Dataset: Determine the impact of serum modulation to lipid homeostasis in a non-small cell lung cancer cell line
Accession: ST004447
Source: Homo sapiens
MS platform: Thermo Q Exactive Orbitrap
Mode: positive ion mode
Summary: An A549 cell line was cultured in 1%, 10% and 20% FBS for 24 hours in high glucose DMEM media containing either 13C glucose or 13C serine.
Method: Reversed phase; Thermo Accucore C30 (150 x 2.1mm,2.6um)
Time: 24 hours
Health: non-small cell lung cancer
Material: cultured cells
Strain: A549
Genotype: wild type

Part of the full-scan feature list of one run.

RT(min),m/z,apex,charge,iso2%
18.52,800.578,3.0e5,-,-
18.52,790.099,2.6e5,-,-
18.52,372.318,1.8e5,-,-
18.53,492.440,5.2e5,1,-
18.53,521.438,3.7e5,-,-
18.53,1180.386,3.2e5,-,-
18.53,809.676,2.2e5,-,-
18.53,1178.877,1.9e5,-,-
18.53,593.559,1.5e5,-,-
18.54,827.565,5.5e5,1,-
18.54,1183.395,2.2e5,-,-
18.54,695.531,2.1e5,-,-
18.54,723.511,2.0e5,-,-
18.54,356.068,1.6e5,-,-
18.54,281.050,1.5e5,-,-
18.54,800.097,1.4e5,-,-
18.55,692.521,7.4e5,1,-
18.55,829.632,4.8e5,-,-
18.55,825.558,2.6e5,-,-
18.55,267.171,2.3e5,-,-
18.55,922.290,2.1e5,-,-
18.55,454.337,1.9e5,-,-
18.55,626.659,1.8e5,-,-
18.56,885.616,2.5e5,-,-
18.56,399.250,1.6e5,-,-
18.56,336.310,1.5e5,-,-
18.57,798.255,6.0e5,-,-
18.57,624.235,4.4e5,1,-
18.57,508.020,2.1e5,-,-
18.58,866.644,8.6e5,-,-
18.58,780.571,2.6e5,-,-
18.58,829.664,2.3e5,-,-
18.58,1097.636,2.2e5,-,-
18.58,411.361,1.9e5,-,-
18.58,285.184,1.6e5,-,-
18.58,299.200,1.3e5,-,-
18.59,709.583,4.5e5,-,-
18.59,875.674,3.4e5,1,84
18.59,585.546,2.7e5,-,-
18.59,711.591,1.6e5,-,-
18.60,582.535,4.1e5,1,-
18.60,584.542,3.0e5,-,-
18.60,607.390,2.6e5,-,-
18.60,781.574,2.4e5,-,-
18.60,708.580,2.4e5,-,-
18.61,776.557,7.3e5,1,37
18.61,743.530,6.3e5,-,-
18.61,835.591,6.2e5,-,-
18.61,871.661,4.5e5,1,104
18.61,440.321,3.3e5,-,-
18.61,772.585,9.0e5,-,-
18.61,845.645,6.4e5,-,-
18.61,586.549,3.1e5,1,-
18.61,588.555,2.9e5,1,-
18.61,739.612,2.0e5,-,-
18.61,505.508,1.2e5,-,-
18.62,740.520,1.1e6,1,15
18.62,707.577,7.5e5,-,-
18.62,759.575,6.4e5,-,-
18.62,779.568,5.4e5,-,-
18.62,861.669,3.2e5,1,-
18.62,609.524,2.2e5,-,-
18.62,848.555,2.1e5,-,-
18.62,715.604,1.9e5,-,-
18.62,612.564,1.5e5,-,-
18.62,620.565,1.3e5,-,-
18.63,847.652,6.2e5,1,-
18.63,772.525,3.2e5,-,-
18.63,710.588,2.7e5,-,-
18.63,850.662,2.4e5,-,-
18.63,780.553,2.1e5,-,-
18.63,705.590,2.0e5,-,-
18.63,443.340,1.2e5,-,-
18.64,758.621,6.9e5,-,-
18.64,819.373,2.0e5,-,-
18.64,775.534,1.8e5,-,-
18.65,858.597,3.4e5,1,-
18.65,889.649,3.3e5,-,-
18.65,757.568,3.3e5,-,-
18.65,737.606,2.9e5,-,-
18.65,874.671,2.4e5,-,-
18.66,759.624,1.0e6,-,-
18.66,688.527,9.4e5,1,-
18.66,891.656,8.3e5,1,105
18.66,759.607,7.4e5,-,-
18.66,804.488,1.2e5,-,-
18.67,895.670,4.9e5,1,35
18.67,713.598,1.1e5,-,-
18.68,691.536,3.5e5,-,-
18.68,712.339,1.8e5,-,-
18.68,743.628,1.3e5,-,-
18.68,850.249,1.3e5,-,-
18.68,853.672,1.1e5,-,-
18.69,888.647,5.5e5,-,-
18.69,714.542,5.1e5,-,-
18.69,666.638,2.5e5,-,-
18.69,741.621,1.5e5,-,-
18.69,704.577,1.5e5,-,-
18.69,801.570,1.5e5,-,-
18.69,709.548,1.3e5,-,-
18.70,341.304,1.6e5,-,-
18.70,780.213,1.6e5,-,-
18.70,552.273,1.3e5,-,-
18.70,704.211,1.3e5,-,-
18.71,696.650,7.7e5,1,-
18.71,890.653,4.4e5,-,-
18.71,806.509,3.8e5,1,-
18.71,744.206,3.0e5,1,51
18.71,636.565,2.5e5,1,91
18.71,635.562,2.0e5,-,-
18.71,367.268,1.1e5,-,-
18.72,785.614,6.7e5,-,-
18.72,634.557,2.5e5,-,-
18.72,715.546,2.4e5,-,-
18.72,800.568,1.3e5,-,-
18.72,614.178,1.3e5,-,-
18.72,373.098,1.2e5,-,-
18.72,888.442,1.2e5,-,-
18.73,540.534,5.5e5,1,-
18.74,791.562,5.2e5,1,-
18.74,801.593,2.4e5,1,81
18.74,522.507,2.2e5,-,-
18.74,804.602,1.7e5,-,-
18.76,738.625,1.1e6,1,-
18.76,793.568,6.3e5,-,-
18.76,812.517,4.7e5,1,-
18.76,1040.335,3.4e5,1,101
18.76,816.551,1.5e5,-,-
18.76,815.528,1.5e5,-,-
18.77,790.559,1.1e6,-,-
18.77,828.642,3.2e5,-,-
18.77,805.607,2.2e5,-,-
18.77,712.608,2.0e5,-,-
18.77,605.551,1.4e5,-,-
18.77,596.223,1.4e5,-,-
18.77,855.648,1.3e5,-,-
18.77,806.566,1.3e5,-,-
18.78,521.503,5.7e5,-,-
18.78,698.359,1.3e5,-,-
18.78,484.348,1.1e5,-,-
18.79,799.603,2.1e5,-,-
18.79,852.635,1.9e5,-,-
18.79,825.560,1.6e5,-,-
18.79,737.635,1.4e5,-,-
18.79,908.237,1.4e5,-,-
18.79,805.359,1.2e5,-,-
18.80,540.504,9.0e5,1,-
18.80,596.469,2.4e5,-,-
18.80,853.642,1.7e5,-,-
18.80,704.579,1.1e5,-,-
18.81,332.320,4.7e5,-,-
18.81,820.584,1.7e5,-,-
18.81,574.534,1.6e5,-,-
18.81,559.518,1.2e5,-,-
18.81,844.622,1.2e5,-,-
18.82,580.496,1.2e6,1,-
18.82,798.600,6.3e5,-,-
18.82,288.258,3.4e5,-,-
18.82,851.630,2.7e5,-,-
18.82,1056.275,2.3e5,1,90
18.82,603.571,2.0e5,-,-
18.82,709.515,2.0e5,-,-
18.82,596.328,1.5e5,-,-
18.82,282.279,1.3e5,-,-
18.82,556.442,1.2e5,-,-
18.83,809.652,1.1e6,1,-
18.83,730.533,1.2e5,-,-
18.85,848.613,2.2e5,-,-
18.85,717.556,1.2e5,-,-
18.86,743.570,2.9e5,-,-
18.86,686.556,2.1e5,-,-
18.86,840.589,1.2e5,-,-
18.86,549.535,1.1e5,-,-
18.87,759.583,4.5e5,-,-
18.87,249.133,1.2e5,-,-
18.88,754.606,9.5e5,-,-
18.88,748.527,3.7e5,1,-
18.88,811.656,3.6e5,-,-
18.88,708.511,3.2e5,-,-
18.88,809.624,2.6e5,-,-
18.88,813.663,1.9e5,-,-
18.88,630.331,1.4e5,-,-
18.88,751.535,1.3e5,-,-
18.88,399.250,1.2e5,-,-
18.89,667.570,1.8e5,1,108
18.89,666.506,1.6e5,-,-
18.89,658.541,1.1e5,-,-
18.90,750.592,9.2e5,-,-
18.90,850.250,1.6e5,-,-
18.90,835.668,1.4e5,-,-
18.90,793.662,1.2e5,-,-
18.90,341.100,1.1e5,-,-
18.91,661.550,4.7e5,1,32
18.91,756.555,4.4e5,1,-
18.91,553.369,2.6e5,-,-
18.91,665.563,1.4e5,-,-
18.91,722.704,1.2e5,-,-
18.92,789.648,1.2e6,1,37
18.92,687.566,7.6e5,1,20
18.92,560.471,6.1e5,1,-
18.92,692.521,2.0e5,-,-
18.92,684.555,1.7e5,-,-
18.92,671.584,1.6e5,-,-
18.92,556.173,1.5e5,-,-
18.92,635.540,1.2e5,-,-
18.92,342.108,1.2e5,-,-
18.93,740.558,8.4e5,-,-
18.93,825.606,4.0e5,1,37
18.93,762.630,3.4e5,-,-
18.93,852.678,1.7e5,-,-
18.93,855.648,1.3e5,-,-
18.93,888.444,1.2e5,-,-
18.93,612.163,1.2e5,-,-
18.93,356.069,1.1e5,-,-
18.94,798.540,6.7e5,1,-
18.94,801.552,4.1e5,-,-
18.94,540.535,3.2e5,1,-
18.94,853.680,1.8e5,-,-
18.94,860.614,1.8e5,-,-
18.94,350.326,1.4e5,-,-
18.94,614.179,1.2e5,-,-
18.94,685.436,1.1e5,-,-
18.95,845.655,8.1e5,1,46
18.95,822.599,4.9e5,1,-
18.95,799.627,4.4e5,-,-
18.95,850.633,2.4e5,-,-
18.95,786.252,1.9e5,1,-
18.95,322.077,1.6e5,-,-
18.95,725.163,1.6e5,1,-
18.95,319.284,1.2e5,-,-
18.96,749.608,7.4e5,-,-
18.96,753.621,4.5e5,-,-
18.96,503.107,3.7e5,1,-
18.96,849.669,3.5e5,1,75
18.96,829.673,3.3e5,-,-
18.96,808.620,2.9e5,-,-
18.96,848.665,2.4e5,-,-
18.96,417.729,1.8e5,-,-
18.96,692.692,1.8e5,-,-
18.97,750.611,6.0e5,1,95
18.97,359.028,1.3e5,-,-
18.97,861.615,1.1e5,-,-
18.98,844.652,1.1e6,-,-
18.98,754.625,4.1e5,1,-
18.98,706.538,2.4e5,-,-
18.98,782.546,1.5e5,-,-
18.98,415.036,1.4e5,-,-
18.98,996.309,1.3e5,-,-
18.99,792.588,6.8e5,1,-
18.99,820.585,2.0e5,-,-
18.99,764.638,1.8e5,-,-
18.99,285.184,1.8e5,-,-
18.99,419.315,1.2e5,-,-
19.00,997.308,1.3e5,-,-
19.00,549.535,1.3e5,-,-
19.01,758.569,1.1e6,1,-
19.01,589.567,1.1e6,1,-
19.02,591.534,2.3e5,-,-
19.02,685.558,2.0e5,-,-
19.02,757.547,2.0e5,-,-
19.02,594.545,1.8e5,-,-
19.02,629.551,1.4e5,-,-
19.02,360.323,1.4e5,-,-
19.02,607.391,1.4e5,-,-
19.03,882.277,7.8e5,1,-
19.03,775.588,5.8e5,1,-
19.03,920.353,4.9e5,1,-
19.03,754.536,2.6e5,1,-
19.03,898.250,2.6e5,-,-
19.03,792.550,2.4e5,-,-
19.03,679.537,2.1e5,1,-
19.03,798.657,1.4e5,-,-
19.04,772.577,9.6e5,-,-
19.04,477.478,2.1e5,-,-
19.04,741.586,1.9e5,-,-
19.04,254.161,1.4e5,-,-
19.04,908.260,1.3e5,-,-
19.04,704.210,1.3e5,-,-
19.05,715.587,8.0e5,1,44
19.05,676.528,3.0e5,1,-
19.05,1197.630,2.1e5,1,-
19.05,364.261,2.0e5,-,-
19.05,380.241,1.3e5,-,-
19.05,801.600,1.3e5,-,-
19.05,223.096,1.1e5,-,-
19.06,727.535,7.5e5,-,-
19.06,652.660,3.4e5,1,-
19.06,746.510,3.3e5,1,-
19.06,564.535,2.9e5,-,-
19.06,339.289,2.3e5,-,-
19.06,322.175,1.1e5,-,-
19.06,481.444,1.1e5,-,-
19.07,824.616,9.3e5,1,-
19.07,561.524,7.4e5,1,-
19.07,750.541,6.7e5,1,-
19.07,816.589,4.1e5,1,-
19.07,622.649,4.1e5,1,-
19.07,372.100,1.8e5,-,-
19.07,739.577,1.6e5,-,-
19.07,462.297,1.4e5,-,-
19.07,315.195,1.4e5,-,-
19.07,512.416,1.2e5,-,-
19.08,700.573,1.8e5,-,-
19.08,605.623,1.7e5,-,-
19.08,742.598,1.7e5,-,-
19.08,372.319,1.1e5,-,-
19.09,743.571,2.4e5,-,-
19.09,551.550,1.5e5,-,-
19.09,777.233,1.4e5,-,-
19.09,406.138,1.2e5,-,-
19.09,496.275,1.1e5,-,-
19.10,741.662,4.9e5,1,-
19.10,738.651,3.9e5,-,-
19.10,399.250,1.1e5,-,-
19.11,571.552,3.0e5,-,-
19.11,874.310,2.7e5,-,-
19.11,567.540,2.6e5,1,101
19.11,573.559,2.6e5,-,-
19.11,558.509,2.6e5,-,-
19.11,575.566,2.0e5,-,-
19.11,523.472,1.6e5,-,-
19.11,299.200,1.3e5,-,-
19.12,891.336,3.1e5,-,-
19.12,565.535,2.1e5,-,-
19.12,743.601,2.0e5,-,-
19.12,832.652,1.6e5,-,-
19.12,350.326,1.3e5,-,-
19.12,780.211,1.2e5,-,-
19.12,684.577,1.1e5,-,-
19.13,611.539,1.2e6,1,-
19.13,761.655,1.1e6,1,46
19.13,737.648,1.0e6,-,-
19.13,826.631,6.8e5,1,-
19.13,739.655,6.8e5,1,-
19.13,316.283,2.8e5,-,-
19.13,765.669,2.0e5,-,-
19.13,745.676,1.7e5,-,-
19.13,343.295,1.6e5,-,-
19.13,767.675,1.6e5,-,-
19.13,313.273,1.6e5,-,-
19.13,288.252,1.6e5,-,-
19.13,844.224,1.5e5,-,-
19.13,484.282,1.4e5,-,-
19.13,750.734,1.3e5,-,-
19.13,908.234,1.2e5,-,-
19.13,972.247,1.1e5,-,-
19.14,867.657,8.3e5,1,-
19.14,698.255,7.4e5,1,34
19.14,742.574,4.3e5,1,-
19.14,743.668,3.2e5,-,-
19.14,342.299,3.0e5,-,-
19.14,599.575,2.9e5,-,-
19.14,392.292,2.9e5,-,-
19.14,552.498,2.5e5,-,-
19.14,875.684,2.4e5,1,-
19.14,790.513,2.2e5,-,-
19.14,361.273,1.9e5,-,-
19.14,616.557,1.6e5,-,-
19.14,704.210,1.4e5,-,-
19.14,598.511,1.3e5,-,-
19.15,593.555,5.6e5,1,-
19.15,591.548,4.6e5,-,-
19.15,831.648,3.7e5,-,-
19.15,592.551,3.1e5,-,-
19.15,1114.351,2.2e5,-,-
19.15,601.581,1.2e5,-,-
19.16,595.561,6.3e5,1,-
19.16,584.524,5.6e5,1,-
19.16,597.568,4.2e5,1,-
19.16,877.690,2.8e5,1,58
19.16,637.550,2.7e5,1,-
19.16,670.562,1.8e5,-,-
19.16,589.479,1.3e5,-,-
19.17,869.664,7.2e5,1,68
19.17,663.566,5.8e5,1,25
19.17,796.522,5.6e5,1,-
19.17,734.571,4.3e5,-,-
19.17,314.268,3.3e5,-,-
19.17,592.490,3.0e5,1,-
19.17,873.678,3.0e5,1,-
19.17,1115.353,2.6e5,1,65
19.17,660.556,2.6e5,1,-
19.17,578.513,2.4e5,-,-
19.17,715.594,2.4e5,-,-
19.17,634.539,2.0e5,-,-
19.17,784.561,1.9e5,-,-
19.17,371.326,1.9e5,-,-
19.17,790.589,1.8e5,-,-
19.17,848.665,1.7e5,-,-
19.17,524.540,1.3e5,-,-
19.17,602.524,1.2e5,-,-
19.17,793.524,1.1e5,-,-
19.18,610.540,3.3e5,-,-
19.18,828.638,3.2e5,-,-
19.18,799.532,2.5e5,1,-
19.18,850.672,1.7e5,-,-
19.18,619.569,1.7e5,-,-
19.18,713.590,1.6e5,-,-
19.18,617.562,1.5e5,-,-
19.18,703.575,1.4e5,-,-
